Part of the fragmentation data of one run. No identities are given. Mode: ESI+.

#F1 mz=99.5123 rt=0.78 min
**over 30%** 88.022; 89.000; 97.030
**10 to 30%** 78.997; 87.005; 89.023; 97.009
**up to 10%** 97.093

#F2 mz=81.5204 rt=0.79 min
**over 30%** 79.015
**10 to 30%** 79.494

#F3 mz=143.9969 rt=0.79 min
**over 30%** 84.960; 95.051; 98.956; 114.962; 120.976; 125.989; 127.071; 143.993
**10 to 30%** 84.032; 125.060

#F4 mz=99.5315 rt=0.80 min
**over 30%** 88.022; 97.029
**10 to 30%** 96.005

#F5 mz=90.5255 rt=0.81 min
**over 30%** 79.018; 88.023
**10 to 30%** 78.884; 88.046; 88.899

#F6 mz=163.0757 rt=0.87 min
**over 30%** 105.033; 139.983; 163.078
**10 to 30%** 84.962; 126.959; 138.986; 139.051; 140.987; 142.111; 145.087

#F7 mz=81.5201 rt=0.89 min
**over 30%** 79.017

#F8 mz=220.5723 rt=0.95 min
**over 30%** 94.088; 105.035; 106.037; 158.077; 160.993; 167.106; 175.089; 191.057; 193.989; 218.067

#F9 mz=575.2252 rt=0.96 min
**over 30%** 261.114; 337.105; 338.115; 365.137
**10 to 30%** 226.989; 266.014; 285.070; 327.970; 339.121; 551.134

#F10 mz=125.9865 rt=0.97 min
**over 30%** 84.959; 98.062; 108.041; 109.067; 115.026; 124.010
**10 to 30%** 85.997; 102.973
**up to 10%** 97.039; 103.116

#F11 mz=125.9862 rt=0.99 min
**over 30%** 84.960; 85.952; 93.023; 97.029; 102.031; 102.973; 124.035
**10 to 30%** 81.069; 109.025; 125.989

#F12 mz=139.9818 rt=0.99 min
**over 30%** 139.982
**10 to 30%** 97.062; 97.987; 113.060; 116.022; 116.966; 121.040; 121.972; 123.084; 126.044

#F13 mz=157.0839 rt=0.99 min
**over 30%** 106.887; 106.998; 133.038; 137.024; 147.088; 157.085
**10 to 30%** 97.068; 125.002; 137.061; 138.040

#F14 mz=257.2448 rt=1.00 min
**over 30%** 100.959; 105.039; 141.020; 163.072; 164.085; 184.994; 217.986; 218.973; 238.038; 239.153

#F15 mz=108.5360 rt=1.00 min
**over 30%** 98.511
**10 to 30%** 100.001

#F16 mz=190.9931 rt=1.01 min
**over 30%** 167.978; 168.978
**10 to 30%** 84.962; 87.084; 98.068; 122.983; 130.083; 144.961; 145.079; 149.969

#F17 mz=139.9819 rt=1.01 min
**over 30%** 97.992; 139.982
**10 to 30%** 82.028; 95.088; 97.065; 99.043; 113.967; 121.041; 121.967; 129.042

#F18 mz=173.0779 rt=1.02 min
**over 30%** 84.959; 117.966; 126.952; 137.026; 148.987; 154.943; 155.106; 159.071; 171.059; 173.079

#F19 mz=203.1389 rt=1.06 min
**over 30%** 101.017; 105.035; 132.101; 144.001; 144.991; 152.839; 163.001; 166.960; 183.084; 203.142

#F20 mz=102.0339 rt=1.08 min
**over 30%** 79.018; 88.023; 97.028; 100.033
**10 to 30%** 84.958; 91.030; 97.989
**up to 10%** 88.087

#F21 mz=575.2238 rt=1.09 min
**over 30%** 261.113; 337.107; 338.105; 365.137; 366.139
**10 to 30%** 263.068; 269.123; 284.919; 347.078; 370.997

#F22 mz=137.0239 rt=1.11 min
**over 30%** 113.030; 115.000; 119.044; 124.026; 126.042; 127.039; 134.038; 137.023
**10 to 30%** 118.946; 131.005

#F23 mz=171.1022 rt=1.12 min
**over 30%** 107.973; 109.029; 110.070; 111.046; 111.084; 112.026; 125.995; 147.030; 154.967; 155.108

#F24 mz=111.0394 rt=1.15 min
**over 30%** 79.016; 88.020; 93.032; 99.014
**10 to 30%** 77.998; 87.000; 100.015; 100.030; 107.033; 111.043

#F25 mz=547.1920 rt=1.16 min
**over 30%** 233.075; 337.107; 338.111
**10 to 30%** 105.031; 278.002; 312.017; 339.118; 340.111; 395.156; 544.948

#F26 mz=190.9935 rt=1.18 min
**over 30%** 84.959; 93.071; 118.033; 121.973; 125.987; 130.083; 143.997; 155.114; 159.972; 167.977

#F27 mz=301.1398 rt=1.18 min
**over 30%** 135.115; 141.094; 163.073; 207.174; 230.000; 236.122; 243.030; 278.068; 283.178; 301.141

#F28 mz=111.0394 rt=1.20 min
**over 30%** 74.971; 79.015; 87.003; 88.022; 91.026; 97.028; 99.012; 100.032
**10 to 30%** 74.983; 88.068

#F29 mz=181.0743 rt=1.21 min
**over 30%** 141.960; 159.971; 181.073
**10 to 30%** 97.031; 97.971; 113.967; 157.051; 158.034; 167.057; 172.077

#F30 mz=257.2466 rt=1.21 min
**over 30%** 89.058; 111.083; 151.108; 163.075; 177.063; 187.177; 219.052; 233.049; 238.087; 239.155

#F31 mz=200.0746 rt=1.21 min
**over 30%** 91.053; 98.981; 119.046; 125.064; 130.099; 155.016; 155.996; 160.105; 181.104; 187.133

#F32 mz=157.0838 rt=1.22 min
**over 30%** 157.084
**10 to 30%** 81.076; 97.062; 99.090; 116.975; 125.035; 139.112
**up to 10%** 106.993; 114.949; 131.067

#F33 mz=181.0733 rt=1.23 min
**over 30%** 133.925; 141.959; 159.969; 181.076
**10 to 30%** 96.969; 149.981; 158.094; 163.044; 165.061; 166.051

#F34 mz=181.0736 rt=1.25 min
**over 30%** 97.969; 139.963; 159.967; 181.072
**10 to 30%** 97.068; 128.046; 144.001; 157.116; 164.985; 165.095

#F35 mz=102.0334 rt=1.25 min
**over 30%** 79.018; 88.023; 97.028
**10 to 30%** 78.916; 79.981; 84.963; 91.026; 98.024; 98.954; 100.032

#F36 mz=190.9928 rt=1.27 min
**over 30%** 130.089; 139.983; 144.000; 149.982; 150.972; 167.057; 167.976
**10 to 30%** 87.049; 105.974; 155.069

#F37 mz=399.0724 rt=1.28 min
**over 30%** 113.962; 149.058; 168.081; 181.071; 191.057; 285.060; 308.092; 321.959; 323.917; 399.073

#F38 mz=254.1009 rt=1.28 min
**over 30%** 97.099; 105.032; 106.036; 161.005; 167.101; 172.101; 189.132; 219.155; 220.219; 227.036

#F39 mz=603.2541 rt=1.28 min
**over 30%** 261.111; 311.062; 337.102; 365.132; 367.143
**10 to 30%** 157.081; 358.076; 437.419; 457.083; 504.075

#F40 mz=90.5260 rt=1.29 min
**over 30%** 79.017; 88.023
**10 to 30%** 82.019; 82.994; 87.006

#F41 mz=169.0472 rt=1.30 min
**over 30%** 97.107; 121.971; 126.972; 127.969; 140.950; 141.096; 145.043; 149.971; 157.046; 169.047

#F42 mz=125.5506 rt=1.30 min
**over 30%** 84.960; 88.938; 99.079; 102.021; 109.067; 113.041
**up to 10%** 89.000

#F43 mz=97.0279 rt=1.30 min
**over 30%** 95.010

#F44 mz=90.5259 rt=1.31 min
**over 30%** 79.018; 88.024
**10 to 30%** 90.528

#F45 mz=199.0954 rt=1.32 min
**over 30%** 116.932; 154.063; 156.954; 159.965; 176.965; 181.094; 182.094; 188.068; 189.040; 199.092

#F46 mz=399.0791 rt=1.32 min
**over 30%** 105.035; 163.078; 181.032; 185.053; 215.016; 221.040; 263.075; 334.094; 339.121; 346.227

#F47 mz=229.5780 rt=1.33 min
**over 30%** 84.964; 86.109; 97.993; 105.037; 143.089; 162.008; 163.076; 178.123; 198.137; 211.070

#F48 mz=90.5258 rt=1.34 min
**over 30%** 79.017; 87.003; 88.021

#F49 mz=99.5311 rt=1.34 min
**over 30%** 87.004; 88.022; 97.028

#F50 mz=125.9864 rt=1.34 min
**over 30%** 84.961
**10 to 30%** 100.985; 109.060; 111.966
**up to 10%** 101.077; 105.035

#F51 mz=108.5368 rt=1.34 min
**over 30%** 78.000; 80.933; 87.004; 97.991; 98.012; 105.039; 106.034

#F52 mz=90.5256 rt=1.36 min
**over 30%** 78.958; 79.019; 80.015; 88.024

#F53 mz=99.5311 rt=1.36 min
**over 30%** 88.022; 97.028
**10 to 30%** 79.020; 94.005

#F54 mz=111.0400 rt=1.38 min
**over 30%** 79.016; 87.008; 88.024; 97.029; 99.011

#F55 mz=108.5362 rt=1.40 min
**over 30%** 97.997; 98.511; 100.217
**10 to 30%** 88.521; 96.011; 97.529; 100.203
**up to 10%** 89.513

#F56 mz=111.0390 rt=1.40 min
**over 30%** 79.016; 88.022; 95.030; 96.008; 97.029
**10 to 30%** 87.045; 99.011; 100.034; 103.056
**up to 10%** 85.053

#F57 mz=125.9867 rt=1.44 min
**over 30%** 80.992; 84.044; 84.962; 99.991; 109.067; 116.966; 125.984
**10 to 30%** 85.923

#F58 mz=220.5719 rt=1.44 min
**over 30%** 105.034; 107.037; 132.976; 158.122; 160.991; 179.010; 181.072; 197.011; 209.060; 218.062

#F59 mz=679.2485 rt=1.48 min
**over 30%** 337.106; 365.137; 366.138
**10 to 30%** 338.111
**up to 10%** 174.002; 243.102; 262.031; 365.216; 367.138; 588.122

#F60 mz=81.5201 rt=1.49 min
**over 30%** 79.015; 79.517; 79.810

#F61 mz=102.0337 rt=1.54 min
**over 30%** 79.017; 88.021; 97.029
**10 to 30%** 90.020; 91.026
**up to 10%** 95.859; 99.112

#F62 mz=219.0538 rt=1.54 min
**over 30%** 105.032; 123.083; 129.051; 170.088; 191.059; 194.949; 195.053; 198.056; 202.162; 219.052

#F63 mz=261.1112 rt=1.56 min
**over 30%** 91.051; 185.053; 198.899; 201.084; 204.027; 209.076; 221.987; 232.049; 239.039; 254.142

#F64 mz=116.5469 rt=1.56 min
**over 30%** 89.060; 96.040; 100.993; 105.035
**10 to 30%** 97.969; 99.951; 110.983

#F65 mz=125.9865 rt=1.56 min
**over 30%** 80.990; 83.048; 84.938; 84.961; 111.993; 113.062
**10 to 30%** 85.965; 97.987; 100.991; 107.932

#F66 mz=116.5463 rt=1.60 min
**over 30%** 100.993; 105.039; 107.010; 114.041
**10 to 30%** 97.971; 100.026

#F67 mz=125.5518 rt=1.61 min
**over 30%** 84.959; 97.068; 98.007; 100.991; 106.042; 106.992; 120.039; 124.001

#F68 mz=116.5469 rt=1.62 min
**over 30%** 96.035; 97.969; 105.041; 106.081; 114.046; 115.037
**10 to 30%** 101.019

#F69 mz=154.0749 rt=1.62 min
**over 30%** 135.018; 136.102; 151.042; 154.077
**10 to 30%** 97.990; 109.098; 113.988; 119.059; 128.965; 141.030

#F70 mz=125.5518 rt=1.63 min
**over 30%** 84.960; 88.957; 95.049; 108.990; 113.062
**10 to 30%** 116.971

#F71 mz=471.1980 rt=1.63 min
**over 30%** 337.104
**10 to 30%** 149.058; 160.896; 191.060; 313.015; 335.739; 337.163; 338.102; 362.113
**up to 10%** 183.098

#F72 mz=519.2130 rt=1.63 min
**over 30%** 159.089; 188.071; 189.077; 205.098
**10 to 30%** 147.052; 206.096; 305.123; 355.084; 407.065; 457.321

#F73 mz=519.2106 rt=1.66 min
**over 30%** 188.072; 205.099
**10 to 30%** 119.074; 209.778; 263.133; 306.176; 337.095; 429.299; 434.903; 498.491

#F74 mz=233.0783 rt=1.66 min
**over 30%** 105.032; 160.990; 179.000; 193.066; 215.043; 233.082
**10 to 30%** 81.037; 88.048; 141.888; 190.107

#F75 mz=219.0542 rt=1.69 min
**over 30%** 105.035; 106.044; 160.990; 179.001; 188.051; 191.057; 195.047; 197.011; 209.066; 219.052

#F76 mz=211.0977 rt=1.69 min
**over 30%** 84.960; 125.989; 130.090; 143.997; 149.059; 167.016; 168.074; 168.977; 172.059; 172.213

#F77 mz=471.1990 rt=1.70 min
**over 30%** 337.104; 338.101
**10 to 30%** 133.094; 197.028; 248.993; 343.879; 356.960; 386.255; 388.129; 457.139

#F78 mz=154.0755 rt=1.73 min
**over 30%** 88.953; 105.035; 109.098; 112.012; 119.090; 137.070; 137.107; 143.063; 145.017; 154.079

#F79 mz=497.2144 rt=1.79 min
**over 30%** 337.106
**10 to 30%** 338.112; 365.139
**up to 10%** 104.996; 177.142; 195.980; 219.064; 238.855; 281.063; 458.343

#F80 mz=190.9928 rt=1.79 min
**over 30%** 87.044; 139.984; 149.058; 149.967; 150.974; 167.978; 172.109; 173.059; 181.059; 187.028

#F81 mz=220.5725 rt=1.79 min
**over 30%** 105.035; 155.109; 157.944; 159.088; 179.005; 188.038; 195.049; 201.155; 209.066; 219.056

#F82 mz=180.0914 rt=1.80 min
**over 30%** 105.035; 109.042; 116.969; 121.061; 127.054; 144.107; 147.050; 153.067; 161.136; 162.076

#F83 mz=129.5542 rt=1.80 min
**over 30%** 76.037; 84.041; 95.030; 101.085; 109.039; 110.018; 118.044; 118.063; 127.011; 127.055

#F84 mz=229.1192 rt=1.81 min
**over 30%** 84.045; 86.097; 105.033; 118.087; 131.087; 139.070; 145.928; 179.002; 183.115; 186.960

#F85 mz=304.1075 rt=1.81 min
**over 30%** 119.083; 180.086; 181.048; 199.069; 209.093; 217.070; 227.064; 245.070; 287.082; 302.197

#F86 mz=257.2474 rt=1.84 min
**over 30%** 89.056; 105.033; 125.060; 155.074; 163.072; 193.054; 227.087; 238.047; 241.081; 257.251

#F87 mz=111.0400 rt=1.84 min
**over 30%** 79.015; 83.007; 87.007; 87.998; 88.024; 97.027; 99.013; 99.897; 106.035
**10 to 30%** 79.108

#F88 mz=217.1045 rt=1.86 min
**over 30%** 79.054; 97.989; 105.036; 125.983; 148.033; 159.972; 176.933; 195.050; 201.002; 204.055

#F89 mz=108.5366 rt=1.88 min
**over 30%** 88.508; 89.513; 97.513; 98.513
**10 to 30%** 84.962; 97.029; 99.504; 100.184
**up to 10%** 103.960

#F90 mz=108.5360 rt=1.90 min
**over 30%** 77.998; 97.029; 98.014
**10 to 30%** 97.099

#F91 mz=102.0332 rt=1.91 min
**over 30%** 88.022; 97.027
**10 to 30%** 79.019; 80.034; 84.958; 100.029
**up to 10%** 79.064; 88.001

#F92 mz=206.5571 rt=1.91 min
**over 30%** 105.976; 135.055; 139.053; 143.992; 152.046; 168.861; 177.055; 188.090; 196.119; 197.009

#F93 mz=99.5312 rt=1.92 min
**over 30%** 88.026; 97.027; 97.988; 98.018

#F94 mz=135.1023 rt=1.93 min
**over 30%** 89.030; 89.058; 97.062; 97.989; 135.100
**10 to 30%** 88.963; 96.003; 98.993

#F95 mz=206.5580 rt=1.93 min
**over 30%** 105.034; 107.052; 134.038; 143.108; 164.992; 175.026; 182.039; 188.074; 190.044; 195.046

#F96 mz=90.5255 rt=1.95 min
**over 30%** 76.520; 79.016; 88.022
**10 to 30%** 90.526

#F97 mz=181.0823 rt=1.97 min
**over 30%** 181.080
**10 to 30%** 124.051
**up to 10%** 97.966; 99.082; 130.046; 131.951; 147.050; 158.977; 161.063; 179.119

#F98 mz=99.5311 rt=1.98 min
**over 30%** 79.016; 81.073; 88.026; 97.031

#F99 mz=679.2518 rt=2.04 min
**over 30%** 337.107; 365.137
**10 to 30%** 338.110; 366.139; 367.142
**up to 10%** 198.023; 366.226; 479.127; 558.514; 613.073

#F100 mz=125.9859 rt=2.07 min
**over 30%** 84.959; 88.022; 106.992; 114.047
**10 to 30%** 106.945; 107.087; 109.065; 110.975; 116.028; 125.984

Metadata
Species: Homo sapiens
Instrument: maXis (Bruker Daltonics maXis series)
Study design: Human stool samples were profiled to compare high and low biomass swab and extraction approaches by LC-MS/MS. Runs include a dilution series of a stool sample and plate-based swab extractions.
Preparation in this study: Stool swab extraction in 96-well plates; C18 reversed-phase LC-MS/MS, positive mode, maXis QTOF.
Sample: material: human stool
Dataset: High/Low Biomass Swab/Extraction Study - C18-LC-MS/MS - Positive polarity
